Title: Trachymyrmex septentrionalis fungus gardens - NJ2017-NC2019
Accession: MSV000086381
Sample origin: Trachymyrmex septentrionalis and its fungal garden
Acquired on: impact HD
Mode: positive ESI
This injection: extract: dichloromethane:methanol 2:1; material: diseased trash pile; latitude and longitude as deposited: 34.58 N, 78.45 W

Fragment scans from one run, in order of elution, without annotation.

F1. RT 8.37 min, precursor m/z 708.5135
551.3270 [1000] / 607.3909 [968] / 495.2634 [891]
663.4548 [745] / 608.3945 [428] / 552.3300 [384]
664.4577 [350] / 496.2668 [270] / 439.1987 [188]
283.2523 [93] / 609.3960 [87] / 665.4605 [82]
553.3307 [72] / 497.2722 [52] / 440.2032 [43]
284.2545 [18] / 554.3375 [14] / 666.4648 [13]
383.1323 [12] / 610.4044 [12] / 708.5142 [12]
687.4767 [12]

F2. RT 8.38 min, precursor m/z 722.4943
685.4373 [1000] / 686.4413 [308] / 551.3275 [174]
495.2633 [160] / 607.3910 [150] / 663.4546 [91]
608.3942 [69] / 552.3308 [66] / 496.2661 [52]
664.4582 [52] / 439.1991 [30] / 687.4454 [16]
609.3964 [15] / 703.4471 [15] / 553.3331 [12]
665.4596 [11]

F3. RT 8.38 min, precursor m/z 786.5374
124.0615 [1000] / 607.3909 [330] / 551.3270 [321]
495.2635 [241] / 663.4537 [225] / 608.3935 [123]
552.3280 [110] / 664.4582 [105] / 125.0626 [103]
496.2639 [78] / 439.1993 [40] / 609.3955 [27]
123.0678 [25] / 122.0709 [25] / 553.3314 [22]
665.4587 [22] / 440.2014 [14] / 497.2689 [12]

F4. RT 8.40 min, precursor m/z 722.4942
685.4376 [1000] / 686.4412 [308] / 495.2630 [198]
551.3271 [193] / 607.3909 [168] / 663.4544 [110]
552.3303 [74] / 608.3950 [70] / 496.2671 [63]
664.4581 [51] / 439.1983 [39] / 609.3983 [15]
553.3349 [14] / 687.4435 [14] / 440.2016 [13]
665.4628 [12] / 703.4464 [11]

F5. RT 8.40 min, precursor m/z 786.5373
124.0615 [1000] / 607.3917 [342] / 551.3278 [321]
495.2630 [271] / 663.4551 [228] / 608.3938 [146]
552.3302 [141] / 664.4564 [129] / 125.0629 [89]
496.2680 [86] / 609.3957 [46] / 439.1970 [38]
665.4612 [36] / 123.0668 [35] / 122.0710 [33]
553.3366 [22] / 127.0617 [10]

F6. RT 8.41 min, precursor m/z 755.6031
755.6041 [1000] / 685.4376 [110] / 686.4415 [49]
551.3258 [46] / 94.0363 [33] / 97.0471 [22]
284.2530 [22] / 283.2532 [21] / 495.2621 [20]
607.3848 [15] / 687.4462 [15] / 98.0390 [15]
552.3251 [13] / 663.4500 [12] / 439.2013 [11]
608.3973 [9] / 496.2655 [9] / 497.2628 [8]

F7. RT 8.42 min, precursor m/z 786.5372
124.0615 [1000] / 551.3278 [339] / 607.3906 [296]
495.2636 [279] / 663.4547 [227] / 552.3314 [134]
608.3948 [125] / 664.4569 [110] / 125.0630 [106]
496.2666 [103] / 439.1978 [51] / 122.0701 [45]
553.3320 [26] / 665.4581 [24] / 123.0680 [24]
609.4025 [20] / 497.2653 [16] / 440.2031 [16]

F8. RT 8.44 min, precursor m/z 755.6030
755.6027 [1000] / 685.4400 [221] / 686.4447 [111]
94.0360 [79] / 607.3898 [75] / 97.0454 [68]
495.2593 [65] / 663.4470 [64] / 551.3330 [41]
664.4540 [30] / 552.3312 [27] / 736.6206 [27]
553.3324 [26] / 609.4005 [21] / 90.0609 [21]
98.0418 [21] / 687.4401 [21]

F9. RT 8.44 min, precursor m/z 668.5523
668.5534 [1000] / 497.2699 [645] / 496.2666 [448]
553.3326 [394] / 609.3972 [265] / 441.2039 [237]
552.3303 [231] / 440.2018 [213] / 498.2724 [109]
495.2586 [91] / 554.3350 [90] / 439.1984 [84]
665.4612 [83] / 610.3998 [75] / 608.3970 [60]
384.1379 [50] / 666.4670 [42] / 385.1414 [42]
551.3270 [37] / 442.2038 [25] / 383.1422 [24]
411.3011 [18]

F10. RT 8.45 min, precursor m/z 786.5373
124.0616 [1000] / 551.3270 [320] / 607.3911 [284]
495.2635 [253] / 663.4539 [204] / 608.3938 [146]
664.4576 [106] / 552.3297 [105] / 125.0609 [93]
496.2672 [87] / 439.2002 [49] / 122.0717 [31]
665.4612 [27] / 123.0669 [25] / 609.3998 [25]
553.3344 [22] / 497.2766 [14] / 440.1977 [11]

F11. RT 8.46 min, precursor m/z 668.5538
668.5521 [1000] / 497.2686 [454] / 496.2668 [294]
553.3349 [239] / 609.3953 [156] / 552.3307 [149]
440.2002 [117] / 441.2042 [110] / 498.2722 [70]
495.2632 [60] / 439.1928 [55] / 665.4584 [50]
608.3955 [50] / 554.3343 [48] / 610.4023 [44]
384.1379 [41] / 385.1358 [30] / 383.1322 [25]
328.0704 [19] / 551.3267 [15] / 666.4612 [14]
329.0701 [14]

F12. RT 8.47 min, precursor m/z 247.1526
124.0612 [1000] / 148.0637 [195] / 165.0929 [124]
107.0345 [102] / 125.0607 [81] / 108.0368 [52]

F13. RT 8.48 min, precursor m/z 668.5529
668.5524 [1000] / 497.2682 [300] / 496.2647 [250]
553.3329 [216] / 552.3311 [127] / 609.3976 [95]
440.2036 [84] / 441.2049 [82] / 608.3958 [45]
554.3376 [39] / 665.4613 [35] / 498.2712 [33]
495.2607 [31] / 384.1384 [27] / 610.3976 [25]
439.1976 [22] / 385.1411 [22] / 666.4694 [22]
551.3275 [18]

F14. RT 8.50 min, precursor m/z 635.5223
635.5216 [1000] / 237.0928 [34] / 633.4892 [29]

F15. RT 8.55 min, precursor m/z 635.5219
635.5224 [1000] / 633.5335 [75] / 193.1022 [74]
633.4560 [52] / 632.5257 [32] / 237.1016 [29]
193.0659 [28] / 151.0513 [27] / 633.3785 [27]

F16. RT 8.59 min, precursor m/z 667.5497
667.5493 [1000] / 664.7322 [35] / 665.7345 [26]
552.3316 [10] / 440.2057 [9] / 496.2620 [9]
608.3970 [9] / 665.5639 [8] / 664.4616 [8]
495.2661 [6] / 437.1805 [5] / 646.7261 [5]

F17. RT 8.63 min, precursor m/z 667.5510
667.5501 [1000] / 664.7349 [303] / 665.7331 [177]
496.2699 [105] / 352.3847 [78] / 665.5187 [76]
552.3336 [66] / 664.4404 [61] / 664.4969 [60]
608.4046 [49] / 440.1993 [47] / 305.2371 [38]
665.4465 [37] / 311.2803 [36] / 665.5876 [36]
646.7270 [35] / 664.5764 [35] / 137.0349 [34]

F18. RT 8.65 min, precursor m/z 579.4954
579.4951 [1000] / 411.3025 [17] / 577.3674 [14]
282.2641 [10] / 299.2966 [10] / 179.0501 [9]
193.0649 [7] / 577.5140 [7] / 294.2349 [7]
576.3832 [6] / 284.2569 [6] / 323.2485 [6]

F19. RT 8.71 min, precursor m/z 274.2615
274.2605 [1000] / 256.2481 [153] / 254.2379 [119]
106.0593 [73] / 105.0418 [68] / 88.0467 [50]
272.2453 [42] / 100.0483 [40] / 70.0319 [39]

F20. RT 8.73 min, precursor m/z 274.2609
274.2611 [1000] / 256.2504 [176] / 88.0446 [77]
254.2312 [68] / 106.0574 [60] / 230.2351 [58]
148.0603 [51] / 272.2436 [49] / 257.2532 [46]

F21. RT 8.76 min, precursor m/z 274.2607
274.2614 [1000] / 256.2487 [175] / 254.2345 [124]
88.0448 [83] / 272.2459 [74] / 212.2187 [70]
230.1260 [63] / 230.2339 [46] / 106.0582 [45]
191.0640 [41] / 100.0468 [36]

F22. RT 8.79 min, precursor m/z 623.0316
623.0317 [1000] / 540.0053 [961] / 477.9877 [393]
558.0196 [264] / 393.9643 [249] / 475.9884 [204]
413.9728 [170] / 415.9659 [150] / 541.0099 [136]
331.9431 [132] / 455.9857 [119] / 457.9781 [109]
478.9783 [67] / 289.9268 [62] / 351.9547 [62]
291.9283 [61] / 621.5016 [52] / 204.9583 [51]
353.9512 [49] / 125.9657 [45] / 354.9297 [45]

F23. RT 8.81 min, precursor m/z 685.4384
685.4356 [1000] / 682.5662 [338] / 683.5858 [81]
359.0204 [79] / 681.5612 [47] / 355.0612 [39]
299.0464 [33] / 429.0817 [31] / 341.0064 [26]
225.0290 [24] / 430.0835 [22] / 239.0785 [21]
683.3469 [20] / 237.0947 [18] / 235.1139 [17]

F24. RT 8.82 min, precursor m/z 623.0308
623.0303 [1000] / 540.0043 [872] / 558.0146 [358]
477.9871 [296] / 393.9639 [183] / 415.9674 [170]
413.9716 [137] / 455.9850 [129] / 475.9869 [110]
289.9293 [82] / 331.9458 [69] / 287.9328 [66]
269.9251 [60] / 620.7039 [57] / 373.9561 [57]
559.0166 [51] / 541.0045 [51] / 351.9479 [43]
621.3693 [41] / 340.3437 [40] / 457.9745 [38]
621.4380 [38]

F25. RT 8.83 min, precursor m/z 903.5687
903.5682 [1000] / 606.2844 [450] / 520.2454 [381]
661.3026 [280] / 575.2668 [261] / 885.5546 [198]
886.5612 [195] / 607.2852 [163] / 519.2361 [162]
521.2498 [161] / 662.3036 [145] / 576.2673 [121]
548.2799 [117] / 515.2374 [105] / 492.2481 [103]
593.2737 [101] / 887.5643 [85] / 460.2207 [78]
461.2296 [73] / 635.2854 [64] / 901.5574 [60]
547.2684 [58]

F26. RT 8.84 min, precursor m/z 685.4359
685.4377 [1000] / 682.5708 [266] / 683.5754 [76]
359.0190 [60] / 429.0842 [35] / 355.0597 [34]
341.0107 [31] / 437.1863 [28] / 681.5568 [26]
225.0267 [23] / 682.6461 [21] / 683.4898 [18]

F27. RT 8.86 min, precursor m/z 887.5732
887.5740 [1000] / 885.5594 [43] / 575.2626 [42]
593.2742 [34] / 827.5527 [34] / 828.5410 [14]
576.2733 [11] / 592.2698 [11] / 533.2529 [11]
547.2664 [9] / 869.5622 [8] / 594.2753 [8]
515.2327 [8] / 855.5474 [8] / 884.8533 [7]
609.2756 [6]

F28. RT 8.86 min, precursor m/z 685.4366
685.4360 [1000] / 682.5676 [322] / 683.5750 [99]
681.5712 [49] / 359.0226 [48] / 279.1070 [22]
300.2798 [22] / 351.1258 [21] / 237.0921 [21]
683.3024 [20] / 284.9958 [19]

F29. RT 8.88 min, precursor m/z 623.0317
623.0306 [1000] / 540.0058 [810] / 477.9851 [343]
558.0153 [314] / 393.9641 [208] / 475.9893 [207]
541.0066 [153] / 455.9863 [140] / 415.9633 [137]
351.9503 [101] / 413.9716 [99] / 287.9378 [84]
311.2852 [77] / 331.9438 [75] / 329.9472 [66]
478.9835 [62] / 621.4801 [55] / 309.9398 [46]
621.4341 [46] / 457.9843 [45] / 125.9660 [42]
620.4027 [39]

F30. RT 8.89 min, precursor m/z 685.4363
685.4363 [1000] / 682.5671 [218] / 683.5718 [99]
359.0233 [95] / 681.5593 [46] / 123.0169 [32]
355.0604 [30] / 683.4333 [26] / 239.0764 [25]
223.0451 [22] / 226.9443 [20] / 195.0805 [19]
133.0615 [19] / 181.0624 [18]

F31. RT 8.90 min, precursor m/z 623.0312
623.0328 [1000] / 540.0043 [726] / 477.9838 [316]
558.0132 [283] / 475.9885 [202] / 455.9817 [150]
393.9633 [128] / 331.9419 [126] / 413.9701 [108]
415.9642 [108] / 541.0084 [90] / 457.9828 [71]
289.9329 [67] / 621.4160 [65] / 340.3502 [61]
291.9222 [58] / 353.9466 [56] / 290.9140 [52]
311.2791 [51] / 269.9230 [47] / 351.9511 [46]
411.9756 [42]

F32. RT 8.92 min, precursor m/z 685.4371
685.4362 [1000] / 682.5705 [152] / 683.5723 [76]
681.5695 [31] / 239.0756 [31] / 359.0251 [30]
237.0944 [25] / 225.0249 [24] / 683.4385 [23]
265.0891 [20]

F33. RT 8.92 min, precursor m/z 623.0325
623.0331 [1000] / 540.0075 [775] / 477.9886 [313]
558.0148 [271] / 393.9657 [217] / 455.9837 [186]
413.9695 [116] / 351.9516 [110] / 475.9886 [90]
415.9691 [75] / 457.9746 [74] / 540.9998 [69]
331.9471 [67] / 269.9230 [64] / 289.9287 [53]
333.9417 [49] / 559.0165 [46] / 287.9367 [43]
621.4044 [43] / 353.9484 [42] / 340.3512 [41]
267.9235 [40]

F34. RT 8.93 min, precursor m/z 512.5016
256.2507 [1000] / 283.2520 [948] / 512.5018 [935]
257.2533 [246] / 284.2562 [215] / 209.0591 [85]
274.2588 [81] / 510.4996 [81] / 123.0156 [68]
88.0453 [65] / 229.2179 [63] / 237.0904 [57]
195.0775 [56] / 251.1061 [56] / 267.1066 [55]
223.0837 [52] / 228.2205 [51] / 311.2830 [47]
425.2473 [45] / 509.2623 [44]

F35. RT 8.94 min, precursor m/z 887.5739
887.5723 [1000] / 575.2662 [36] / 885.5591 [29]
827.5517 [29] / 593.2751 [23] / 828.5541 [20]
576.2687 [13] / 516.2452 [11] / 515.2450 [11]
459.2108 [10] / 533.2512 [10] / 594.2834 [10]
869.5688 [9] / 592.2727 [8] / 870.5609 [8]
829.5640 [6] / 547.2657 [5]

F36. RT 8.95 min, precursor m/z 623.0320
623.0316 [1000] / 540.0028 [814] / 558.0178 [288]
477.9847 [265] / 455.9811 [216] / 475.9895 [212]
413.9735 [176] / 393.9617 [165] / 541.0065 [125]
415.9654 [116] / 331.9456 [115] / 351.9488 [82]
478.9906 [74] / 289.9305 [71] / 333.9383 [58]
371.9633 [58] / 457.9786 [56] / 373.9573 [55]
621.4111 [53] / 125.9666 [51] / 353.9463 [47]
287.9336 [45]

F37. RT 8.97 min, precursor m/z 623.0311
623.0303 [1000] / 540.0051 [942] / 477.9861 [400]
475.9911 [291] / 393.9645 [265] / 558.0093 [240]
455.9845 [150] / 415.9688 [148] / 541.0078 [147]
413.9716 [140] / 331.9455 [114] / 351.9531 [84]
289.9346 [68] / 290.9138 [63] / 456.9878 [56]
373.9537 [56] / 457.9760 [54] / 352.9373 [50]
204.9568 [48] / 391.9695 [46] / 621.5162 [44]
311.9388 [42]

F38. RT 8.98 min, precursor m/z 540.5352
540.5332 [1000] / 256.2484 [773] / 311.2846 [539]
284.2839 [459] / 283.2523 [425] / 312.2844 [169]
537.4723 [165] / 284.2532 [148] / 538.5001 [132]
282.2662 [112] / 277.1284 [68] / 237.0936 [65]
274.2595 [65] / 478.5087 [65] / 537.6136 [59]
257.2511 [58] / 123.0155 [55] / 520.4981 [52]
479.5028 [49] / 88.0448 [46]

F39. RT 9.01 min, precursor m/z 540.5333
540.5340 [1000] / 311.2856 [857] / 256.2518 [816]
284.2816 [450] / 283.2521 [288] / 537.4793 [201]
312.2887 [151] / 257.2541 [130] / 538.5065 [123]
274.2657 [117] / 282.2703 [115] / 537.3008 [87]
223.0780 [79] / 302.2929 [78] / 237.0961 [74]
537.6158 [67] / 137.0354 [60] / 195.0790 [60]
445.4501 [59] / 537.2507 [55] / 383.2076 [53]

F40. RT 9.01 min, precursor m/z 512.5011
256.2496 [1000] / 283.2501 [793] / 512.4995 [755]
257.2548 [224] / 284.2582 [136] / 123.0180 [74]
228.2151 [73] / 209.0630 [63] / 509.2661 [62]
274.2576 [60] / 311.2784 [56] / 95.0553 [54]
137.0313 [53] / 510.3928 [51] / 365.1921 [49]
510.4843 [45] / 237.0936 [44] / 102.0639 [43]

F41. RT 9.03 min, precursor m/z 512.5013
256.2480 [1000] / 283.2502 [876] / 512.5013 [649]
257.2533 [151] / 284.2543 [145] / 228.2159 [108]
274.2658 [70] / 311.2772 [67] / 181.0627 [55]
123.0154 [46] / 246.2264 [46] / 509.2437 [40]
285.2616 [39]

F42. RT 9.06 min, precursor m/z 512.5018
256.2503 [1000] / 283.2514 [708] / 512.5012 [521]
257.2556 [154] / 284.2544 [130] / 274.2612 [127]
228.2198 [103] / 509.2408 [74] / 223.0783 [72]
123.0158 [61] / 297.0874 [43] / 258.2602 [42]

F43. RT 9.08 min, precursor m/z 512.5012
256.2495 [1000] / 283.2513 [724] / 512.5011 [650]
257.2554 [198] / 284.2533 [186] / 123.0172 [86]
509.2602 [83] / 311.2801 [75] / 228.2153 [69]
158.9439 [65] / 237.0925 [60] / 181.0647 [59]
102.0637 [57] / 274.2688 [54] / 123.0891 [50]
510.4804 [47]

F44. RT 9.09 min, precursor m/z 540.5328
540.5325 [1000] / 311.2838 [680] / 256.2500 [667]
283.2514 [395] / 284.2823 [315] / 285.2857 [134]
282.2668 [121] / 312.2876 [118] / 351.1706 [94]
257.2519 [92] / 123.0158 [89] / 537.4854 [84]
537.6115 [74] / 274.2615 [73] / 537.2538 [73]
538.4867 [68] / 179.0849 [51] / 295.1360 [49]

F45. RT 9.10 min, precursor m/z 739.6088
739.6090 [1000] / 737.4951 [116] / 736.6073 [53]
737.5696 [49] / 676.5836 [43] / 226.9384 [41]
395.2245 [36]

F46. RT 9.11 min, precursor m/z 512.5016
256.2500 [1000] / 283.2509 [978] / 512.5013 [711]
284.2543 [310] / 257.2541 [299] / 311.2825 [168]
228.2149 [101] / 510.4963 [84] / 285.2566 [67]
237.0937 [66] / 90.9469 [64] / 209.0584 [62]
274.2617 [61] / 111.0556 [52] / 295.1385 [52]
230.2259 [49] / 184.8700 [49]

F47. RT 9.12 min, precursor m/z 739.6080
739.6060 [1000] / 736.6255 [77] / 737.5154 [71]
737.6423 [46] / 437.1855 [45] / 737.4690 [42]
251.1526 [37] / 333.1786 [37]

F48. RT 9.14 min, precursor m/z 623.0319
623.0327 [1000] / 540.0037 [866] / 477.9851 [319]
558.0145 [265] / 455.9814 [183] / 393.9655 [168]
475.9890 [166] / 413.9692 [134] / 331.9445 [105]
351.9518 [78] / 541.0042 [75] / 415.9690 [74]
457.9778 [68] / 353.9473 [61] / 395.9619 [52]
291.9276 [47] / 289.9338 [41] / 329.9490 [37]

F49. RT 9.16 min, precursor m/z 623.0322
540.0049 [1000] / 623.0325 [975] / 477.9860 [318]
558.0148 [301] / 393.9637 [213] / 455.9831 [163]
475.9896 [156] / 415.9678 [137] / 413.9711 [128]
541.0057 [115] / 331.9465 [98] / 351.9514 [91]
289.9305 [64] / 457.9787 [55] / 291.9284 [49]
395.9616 [47]

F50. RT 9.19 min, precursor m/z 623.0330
623.0318 [1000] / 540.0040 [951] / 477.9856 [394]
558.0147 [307] / 475.9922 [206] / 393.9655 [198]
455.9832 [174] / 541.0072 [126] / 415.9658 [124]
413.9707 [118] / 331.9416 [94] / 351.9517 [61]
329.9497 [58] / 289.9315 [55] / 457.9798 [54]
559.0194 [52] / 353.9438 [50] / 333.9392 [48]
269.9223 [47] / 290.9163 [41] / 311.9337 [39]
478.9861 [38]

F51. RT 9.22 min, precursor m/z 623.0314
623.0312 [1000] / 540.0038 [906] / 477.9848 [314]
558.0139 [242] / 475.9896 [188] / 393.9646 [156]
455.9826 [136] / 413.9716 [117] / 415.9670 [115]
541.0052 [84] / 331.9442 [81] / 457.9736 [58]
351.9516 [49] / 289.9313 [46] / 395.9577 [43]
287.9355 [39] / 291.9286 [38] / 353.9464 [37]
125.9668 [35] / 352.9374 [35] / 478.9778 [35]
559.0129 [35]

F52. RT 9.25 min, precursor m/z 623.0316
623.0318 [1000] / 540.0037 [942] / 477.9861 [362]
558.0147 [316] / 393.9643 [188] / 475.9878 [177]
455.9836 [145] / 413.9709 [130] / 415.9657 [104]
541.0095 [101] / 331.9465 [98] / 351.9511 [84]
457.9775 [79] / 289.9339 [66] / 353.9466 [44]
478.9835 [42] / 287.9329 [42] / 290.9169 [39]
125.9651 [38] / 291.9274 [38] / 267.9297 [37]
411.9770 [36]

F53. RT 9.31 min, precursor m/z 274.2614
274.2617 [1000] / 256.2501 [198] / 106.0589 [99]
88.0458 [75] / 254.2343 [72] / 124.0605 [43]
102.0605 [36] / 190.0676 [32]

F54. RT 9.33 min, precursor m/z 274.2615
274.2627 [1000] / 256.2490 [270] / 88.0448 [89]
106.0581 [68] / 272.2476 [65] / 70.0334 [61]
254.2375 [59] / 148.0652 [51]

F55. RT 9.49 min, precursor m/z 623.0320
623.0314 [1000] / 540.0038 [987] / 477.9856 [368]
558.0145 [323] / 393.9642 [233] / 475.9900 [219]
455.9831 [185] / 413.9710 [136] / 415.9673 [129]
331.9443 [114] / 541.0089 [99] / 351.9519 [82]
289.9319 [76] / 457.9787 [61] / 353.9475 [49]
395.9592 [46] / 290.9171 [45] / 478.9807 [43]
287.9354 [43] / 373.9567 [42] / 269.9241 [42]
291.9278 [41]

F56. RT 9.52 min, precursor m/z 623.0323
623.0319 [1000] / 540.0036 [933] / 477.9860 [327]
558.0146 [302] / 475.9894 [201] / 393.9642 [200]
455.9821 [192] / 413.9714 [117] / 331.9438 [106]
541.0084 [99] / 415.9664 [99] / 351.9515 [88]
457.9783 [62] / 289.9320 [58] / 395.9613 [42]
329.9483 [39] / 559.0167 [39] / 353.9478 [39]
287.9350 [38]

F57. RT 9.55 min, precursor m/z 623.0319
623.0313 [1000] / 540.0033 [842] / 477.9850 [330]
558.0153 [293] / 475.9903 [205] / 393.9638 [203]
455.9831 [170] / 415.9653 [129] / 413.9711 [120]
331.9447 [107] / 541.0057 [96] / 351.9527 [66]
289.9311 [52] / 457.9792 [51] / 395.9607 [44]
353.9482 [42] / 290.9147 [40] / 373.9596 [39]

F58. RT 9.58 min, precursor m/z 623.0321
623.0317 [1000] / 540.0038 [830] / 477.9858 [314]
558.0149 [267] / 393.9643 [188] / 475.9915 [180]
455.9836 [161] / 415.9673 [126] / 541.0092 [109]
413.9719 [103] / 331.9442 [87] / 351.9519 [64]
457.9799 [61] / 289.9320 [50] / 478.9810 [40]
353.9481 [38]

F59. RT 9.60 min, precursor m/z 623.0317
623.0321 [1000] / 540.0034 [917] / 477.9863 [351]
558.0149 [317] / 393.9645 [217] / 475.9902 [203]
455.9822 [198] / 413.9699 [152] / 415.9661 [125]
331.9437 [105] / 541.0059 [94] / 351.9508 [90]
289.9301 [72] / 457.9790 [72] / 291.9272 [49]
395.9589 [44] / 373.9552 [43] / 290.9154 [42]
353.9464 [41] / 478.9844 [41] / 269.9254 [37]
